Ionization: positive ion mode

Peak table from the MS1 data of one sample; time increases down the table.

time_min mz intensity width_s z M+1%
4.06 750.542 2.6e3 21 - -
4.08 638.204 2.7e3 2 - -
4.09 726.437 7.8e3 2 1 32
4.09 704.456 5.2e3 2 1 46
4.09 508.324 3.2e3 2 - -
4.09 740.395 3.0e3 2 1 59
4.10 738.220 3.6e3 2 - -
4.11 983.957 4.6e3 3 - -
4.13 296.118 4.8e3 2 - -
4.13 761.591 2.6e3 9 - -
4.14 718.470 1.1e4 3 1 46
4.14 299.111 8.6e3 3 - -
4.15 279.092 8.3e3 8 - -
4.15 988.822 8.2e3 3 - -
4.15 988.942 4.7e3 5 1 77
4.15 989.999 3.9e3 3 - -
4.15 810.595 3.6e3 4 - -
4.16 988.587 9.2e3 3 - -
4.16 990.822 3.1e3 3 - -
4.17 375.236 3.5e3 2 - -
4.17 522.342 1.7e4 2 1 28
4.17 754.414 1.1e4 3 1 39
4.18 279.096 7.7e3 5 - -
4.18 788.616 2.9e3 9 - -
4.19 213.147 3.8e3 2 - -
4.21 471.183 1.6e4 2 1 18
4.21 487.151 2.6e3 2 - -
4.22 226.182 3.3e3 3 - -
4.23 261.110 8.4e3 3 - -
4.23 357.138 4.1e3 4 - -
4.23 266.174 2.8e3 3 - -
4.24 279.092 8.3e3 6 - -
4.25 231.907 6.1e3 7 - -
4.26 307.181 8.5e3 3 1 21
4.26 314.136 6.5e3 3 - -
4.27 929.127 5.3e3 2 - -
4.27 356.077 3.4e3 3 - -
4.28 479.142 1.6e4 3 1 18
4.28 290.074 1.1e4 3 1 13
4.28 439.161 4.9e3 3 - -
4.28 177.955 2.6e3 9 - -
4.28 851.952 3.5e3 4 - -
4.30 202.218 9.1e3 3 1 12
4.30 236.999 3.2e3 7 - -
4.31 245.135 5.7e3 4 - -
4.32 245.138 5.7e3 3 - -
4.32 282.903 4.7e3 5 - -
4.34 199.183 1.2e4 2 - -
4.36 279.092 7.7e3 4 - -
4.36 262.236 7.5e3 3 - -
4.37 558.362 1.9e4 2 1 27
4.37 504.262 1.5e4 2 1 26
4.37 252.636 1.4e4 2 2 31
4.37 488.294 1.0e4 2 1 31
4.37 231.907 6.4e3 6 - -
4.37 448.306 2.9e3 2 - -
4.37 337.252 2.8e3 3 - -
4.38 738.436 2.8e3 3 1 54
4.39 279.096 8.4e3 5 - -
4.39 226.218 3.6e3 3 - -
4.40 231.910 6.5e3 7 - -
4.40 163.075 5.3e3 3 - -
4.40 323.080 3.6e3 3 - -
4.40 246.151 6.7e3 3 - -
4.40 244.229 3.1e3 2 - -
4.42 181.086 1.8e4 2 1 12
4.42 320.081 4.9e3 2 - -
4.42 210.186 3.7e3 3 - -
4.45 279.092 8.1e3 4 - -
4.45 742.455 4.5e3 3 1 37
4.45 247.891 2.7e3 3 - -
4.46 187.056 2.8e3 66 - -
4.46 330.195 2.7e3 3 - -
4.46 229.139 2.6e3 22 - -
4.51 192.138 3.3e3 3 - -
4.51 188.920 1.3e4 1 - -
4.51 316.054 1.2e4 1 - -
4.51 231.907 7.5e3 8 - -
4.51 280.095 5.1e3 2 - -
4.51 100.112 4.0e3 2 - -
4.51 216.950 3.3e3 217 - -
4.53 229.142 2.6e3 2 - -
4.54 181.123 3.6e3 3 - -
4.55 353.144 2.9e3 3 - -
4.55 279.092 8.5e3 4 - -
4.55 247.891 2.8e3 3 - -
4.56 557.217 4.1e3 3 - -
4.58 237.002 3.2e3 7 - -
4.58 274.968 2.6e3 24 - -
4.58 259.094 2.8e3 3 - -
4.59 231.907 6.3e3 3 - -
4.60 287.173 1.4e4 3 1 13
4.60 231.910 6.9e3 13 - -
4.60 265.190 4.5e3 2 - -
4.60 232.203 2.8e3 3 - -
4.62 367.136 9.9e3 3 1 16
4.62 282.903 4.8e3 19 - -
4.62 732.455 4.2e3 2 - -
4.63 316.248 3.5e3 2 - -
4.64 250.177 1.9e4 7 1 15
4.65 229.139 2.8e3 18 - -
4.66 279.092 1.1e4 8 - -
4.66 301.075 4.0e3 77 - -
4.67 256.954 4.3e3 185 - -
4.67 362.192 5.2e3 3 1 19
4.67 90.526 4.4e3 160 - -
4.69 271.188 1.2e4 3 1 15
4.70 247.894 3.2e3 9 - -
4.71 247.176 3.0e3 3 - -
4.72 344.213 5.3e3 3 1 33
4.73 308.126 5.8e3 3 1 18
4.73 270.171 2.8e3 3 - -
4.75 282.907 4.3e3 3 - -
4.75 156.041 5.5e3 264 - -
4.75 236.999 3.4e3 9 - -
4.77 257.979 5.8e3 60 - -
4.77 165.046 4.0e3 142 - -
4.78 129.979 3.6e3 227 - -
4.79 359.290 8.0e3 3 1 21
4.81 215.924 2.9e3 7 - -
4.81 249.918 2.7e3 228 - -
4.82 82.014 4.3e3 208 - -
4.82 355.263 1.1e4 3 1 26
4.82 279.096 8.3e3 10 - -
4.83 373.273 3.8e3 3 1 25
4.83 247.891 3.2e3 4 - -
4.83 236.999 3.1e3 2 - -
4.83 272.936 1.1e4 79 - -
4.83 353.156 4.5e3 3 - -
4.84 231.910 6.3e3 3 - -
4.86 309.131 9.3e3 3 1 14
4.86 173.929 2.8e3 189 - -
4.86 365.277 9.2e3 2 1 19
4.86 240.232 5.1e3 3 - -
4.86 343.294 4.8e3 2 1 33
4.86 475.242 3.6e3 3 - -
4.87 255.157 5.4e3 2 - -
4.87 171.993 4.8e3 254 - -
4.89 279.092 8.7e3 3 - -
4.89 219.899 5.6e3 153 - -
4.89 247.891 2.9e3 3 - -
4.89 350.140 3.9e3 3 - -
4.90 171.139 3.8e3 3 - -
4.90 414.299 1.2e4 2 1 27
4.91 249.918 2.7e3 228 - -
4.92 231.907 6.2e3 10 - -
4.93 90.508 4.5e3 11 - -
4.93 229.139 3.2e3 9 - -
4.93 247.894 3.2e3 3 - -
4.94 128.951 1.8e4 263 - -
4.94 279.096 7.6e3 5 - -
4.94 318.299 5.0e3 3 - -
4.95 168.024 3.0e3 87 - -
4.97 344.217 4.7e3 3 - -
4.98 149.023 3.0e3 2 - -
4.99 245.080 5.6e3 3 - -
4.99 385.307 9.6e3 3 1 22
5.00 288.291 1.0e4 3 - -
5.00 358.227 4.8e3 3 1 37
5.00 90.507 4.7e3 1 - -
5.01 88.953 1.9e4 2 - -
5.01 188.919 1.2e4 2 - -
5.01 151.036 6.6e3 124 1 14
5.01 192.942 4.2e3 3 - -
5.02 167.013 2.2e4 128 - -
5.02 169.977 3.8e3 147 - -
5.02 288.920 2.9e3 5 - -
5.02 184.003 1.3e4 229 - -
5.05 247.894 3.4e3 4 - -
5.05 239.966 1.2e4 237 - -
5.05 254.246 6.7e3 3 - -
5.05 260.238 3.5e3 3 - -
5.06 272.260 8.8e3 3 - -
5.06 254.249 5.3e3 3 - -
5.06 279.092 7.5e3 7 1 23
5.07 218.154 3.9e3 3 - -
5.09 494.314 2.8e3 2 - -
5.10 260.925 4.5e3 164 - -
5.11 231.907 6.8e3 4 - -
5.11 215.158 2.1e4 3 1 13
5.11 491.229 1.8e4 2 1 23
5.11 443.233 7.5e3 3 1 32
5.11 537.203 6.5e3 2 1 21
5.11 535.208 5.4e3 2 - -
5.12 318.107 7.8e3 3 1 16
5.12 244.264 4.8e3 2 - -
5.13 329.229 2.6e3 3 - -
5.15 416.351 4.1e3 3 1 26
5.16 209.116 3.4e3 3 - -
5.17 254.249 1.4e4 3 1 16
5.17 350.985 6.2e3 4 - -
5.17 348.214 5.1e3 3 1 19
5.17 329.004 3.7e3 4 - -
5.17 327.008 3.6e3 4 - -
5.17 158.961 1.2e4 159 - -
5.17 348.988 6.4e3 4 - -
5.18 208.943 6.2e3 169 1 12
5.18 251.000 3.1e3 4 - -
5.18 214.252 1.2e4 3 1 17
5.19 419.242 3.3e3 3 - -
5.19 229.139 3.0e3 12 - -
5.20 388.302 2.9e3 3 1 41
5.21 480.352 7.5e3 3 1 27
5.21 256.299 7.0e3 3 - -
5.22 462.341 7.8e3 3 - -
5.22 147.035 3.0e3 84 - -
5.22 288.291 3.8e3 3 - -
5.23 279.092 7.8e3 10 - -
5.23 176.972 4.0e3 170 - -
5.24 228.267 4.6e3 3 - -
5.25 344.279 1.1e4 3 1 18
5.26 288.920 2.9e3 4 - -
5.27 231.910 6.6e3 7 - -
5.28 238.216 5.6e3 3 - -
5.29 236.999 3.3e3 28 - -
5.30 462.342 5.4e3 3 1 32
5.30 260.238 2.9e3 3 - -
5.30 839.465 4.0e3 3 - -
5.31 839.663 3.2e3 3 - -
5.31 839.262 3.1e3 3 1 28
5.31 282.903 4.8e3 19 - -
5.31 247.891 3.3e3 5 - -
5.33 174.127 1.4e4 3 1 12
5.33 229.139 2.9e3 7 - -
5.34 209.191 4.8e3 5 1 21
5.34 126.989 4.8e3 245 - -
5.35 298.274 7.5e3 3 1 20
5.35 168.025 3.8e3 57 - -
5.36 324.235 1.1e4 2 1 21
5.36 231.910 6.3e3 5 - -
5.37 453.172 6.9e3 3 1 21
5.38 273.958 3.8e3 2 - -
5.39 282.903 4.6e3 8 - -
5.39 229.139 3.0e3 4 - -
5.41 247.891 3.3e3 2 - -
5.41 217.104 3.1e3 30 - -
5.41 297.875 2.6e3 170 - -
5.42 453.166 7.5e3 3 1 29
5.42 415.211 7.4e3 3 1 29
5.42 514.317 5.1e3 3 1 38
5.43 464.358 4.5e3 3 1 26
5.43 137.987 3.9e3 147 - -
5.44 362.173 5.6e3 3 - -
5.45 325.138 1.2e4 3 1 16
5.45 159.077 9.5e3 3 - -
5.45 238.611 5.9e3 3 - -
5.45 521.217 5.9e3 3 1 31
5.45 482.322 4.8e3 3 1 31
5.45 230.122 4.3e3 3 - -
5.45 443.273 3.1e3 3 - -
5.45 538.208 2.8e3 3 - -
5.46 268.264 1.1e4 3 1 17
5.46 307.130 9.7e3 3 1 18
5.47 96.961 3.0e3 150 - -
5.47 288.200 8.4e3 3 1 20
5.47 231.910 6.7e3 7 - -
5.48 167.549 3.3e3 205 - -
5.48 301.133 3.1e3 1 - -
5.49 337.235 4.4e3 5 - -
5.50 293.210 1.0e4 6 1 18
5.50 229.139 2.9e3 4 - -
5.50 395.326 5.6e3 3 1 36
5.50 468.304 4.3e3 3 1 24
5.51 457.228 6.3e3 3 - -
5.51 226.145 4.2e3 4 - -
5.51 88.953 1.5e4 1 - -
5.51 188.919 1.2e4 1 - -
5.51 318.877 1.0e4 2 - -
5.51 101.951 7.7e3 2 - -
5.51 273.955 5.5e3 22 - -
5.51 192.942 4.8e3 2 - -
5.51 100.112 3.5e3 1 - -
5.51 77.039 2.9e3 2 - -
5.51 361.868 2.8e3 2 - -
5.52 311.146 3.2e3 3 1 23
5.52 539.210 1.6e4 3 1 20
5.52 231.907 6.0e3 9 - -
5.54 531.267 6.3e3 3 1 25
5.54 149.082 2.6e3 37 - -
5.55 300.290 1.0e4 3 1 22
5.55 282.277 6.0e3 3 1 19
5.55 340.281 3.3e3 3 - -
5.55 402.253 2.6e3 3 - -
5.55 272.200 7.9e3 3 - -
5.55 256.168 4.1e3 3 1 19
5.56 258.281 5.8e3 3 1 17
5.58 288.200 1.3e4 3 1 16
5.58 605.550 2.7e3 17 - -
5.59 279.092 7.7e3 11 - -
5.59 82.015 4.1e3 82 - -
5.59 247.891 3.1e3 3 - -
5.60 257.975 4.1e3 2 - -
5.60 401.371 3.6e3 3 - -
5.60 426.262 3.3e3 3 - -
5.61 440.335 4.3e3 3 - -
5.61 455.383 1.5e4 3 1 27
5.62 175.133 7.0e3 3 - -
5.62 382.316 6.7e3 3 1 22
5.62 375.213 3.6e3 3 - -
5.62 236.999 3.1e3 8 - -
5.63 104.107 9.9e3 3 - -
5.63 253.633 9.5e3 3 2 25
5.63 490.290 4.7e3 3 1 22
5.63 321.131 4.7e3 3 1 18
5.63 552.261 3.4e3 3 - -
5.64 264.268 8.7e3 3 - -
5.65 282.277 1.6e4 3 1 16
5.65 300.290 3.0e3 3 - -
5.65 237.002 2.7e3 7 - -
5.66 149.082 2.6e3 5 - -
5.66 396.311 8.1e3 3 1 23
5.66 231.910 5.5e3 4 - -
5.67 518.323 1.0e4 3 1 24
5.68 247.891 3.2e3 10 - -
5.68 278.638 2.8e3 3 - -
5.68 384.295 4.0e3 3 1 26
5.68 389.247 2.9e3 4 - -
5.69 494.322 7.8e3 4 - -
5.69 217.104 3.3e3 13 - -
5.69 542.324 6.1e3 3 1 26
5.70 257.979 4.7e3 16 - -
5.70 446.311 3.1e3 3 - -
5.70 350.255 7.3e3 6 1 28
5.71 185.115 5.1e3 75 - -
5.72 272.936 9.4e3 30 - -
5.72 282.903 4.9e3 13 - -
5.72 316.320 2.8e3 3 1 23
5.73 229.269 4.2e3 3 - -
5.73 231.907 5.9e3 4 - -
5.74 149.061 5.6e3 3 - -
5.74 441.206 2.6e3 4 - -
5.75 279.096 7.8e3 3 - -
5.75 384.241 7.7e3 3 1 24
5.75 290.142 4.6e3 3 - -
5.75 265.266 2.7e3 3 - -
5.75 322.271 2.0e4 3 1 20
5.75 252.269 1.7e4 3 1 18
5.75 264.268 1.3e4 3 - -
5.75 282.583 9.4e3 2 - -
5.75 306.298 4.6e3 3 - -
5.75 236.999 3.0e3 5 - -
5.76 401.230 2.8e3 3 - -
5.76 231.910 5.4e3 5 - -
5.76 358.167 3.0e3 3 - -
5.76 445.341 2.6e3 4 - -
5.77 410.267 3.6e3 3 1 23
5.78 452.278 1.8e4 3 1 21
5.78 273.958 3.3e3 2 - -
5.79 416.337 1.8e4 3 - -
5.80 308.618 2.8e3 3 2 44
5.80 266.638 1.8e4 4 2 28
5.80 516.305 7.5e3 4 - -
5.80 578.273 5.0e3 4 1 32
5.81 104.107 1.9e4 4 1 5
5.81 478.292 5.6e3 7 1 26
5.81 374.317 4.6e3 4 1 24
5.82 242.285 9.2e3 4 1 16
5.82 231.907 5.6e3 3 - -
5.82 456.308 3.6e3 3 - -
5.82 217.107 3.1e3 2 - -
5.82 236.999 2.9e3 11 - -
5.83 502.293 1.4e4 7 - -
5.83 482.323 4.9e3 3 1 26
5.84 361.272 6.0e3 4 1 29
5.84 498.356 7.4e3 3 1 26
5.84 446.325 3.2e3 3 1 36
5.85 277.236 6.5e3 4 1 17
5.85 422.325 4.6e3 3 1 29
5.86 321.263 1.6e4 3 1 18
5.86 304.301 1.1e4 3 1 22
5.86 258.281 7.7e3 3 1 17
5.86 437.191 3.2e3 28 - -
5.86 325.198 3.1e3 4 - -
5.87 511.157 1.9e4 3 1 24
5.87 527.131 1.2e4 3 1 25
5.88 231.907 5.4e3 3 - -
5.88 229.139 3.2e3 24 - -
5.88 478.292 1.1e4 3 1 23
5.88 337.274 5.6e3 3 - -
5.89 256.299 4.7e3 3 1 19
5.89 450.289 2.9e3 3 1 28
5.90 330.300 1.9e4 3 1 19
5.90 133.064 2.7e3 10 - -
5.91 502.293 1.8e4 3 1 27
5.91 568.337 6.9e3 3 1 33
5.91 324.288 2.6e3 3 - -
5.91 279.647 1.9e4 3 - -
5.91 542.320 9.3e3 3 1 30
5.91 321.625 3.6e3 3 2 34
5.91 217.104 3.4e3 6 - -
5.92 291.646 8.0e3 3 2 34
5.92 282.903 4.5e3 18 - -
5.92 301.075 3.1e3 28 1 21
5.93 566.319 3.2e3 3 - -
5.94 440.274 4.6e3 3 - -
5.94 260.925 3.5e3 22 - -
5.94 81.522 2.2e4 173 - -
5.94 61.008 6.1e3 171 - -
5.95 272.933 8.5e3 5 - -
5.95 261.110 3.1e3 3 - -
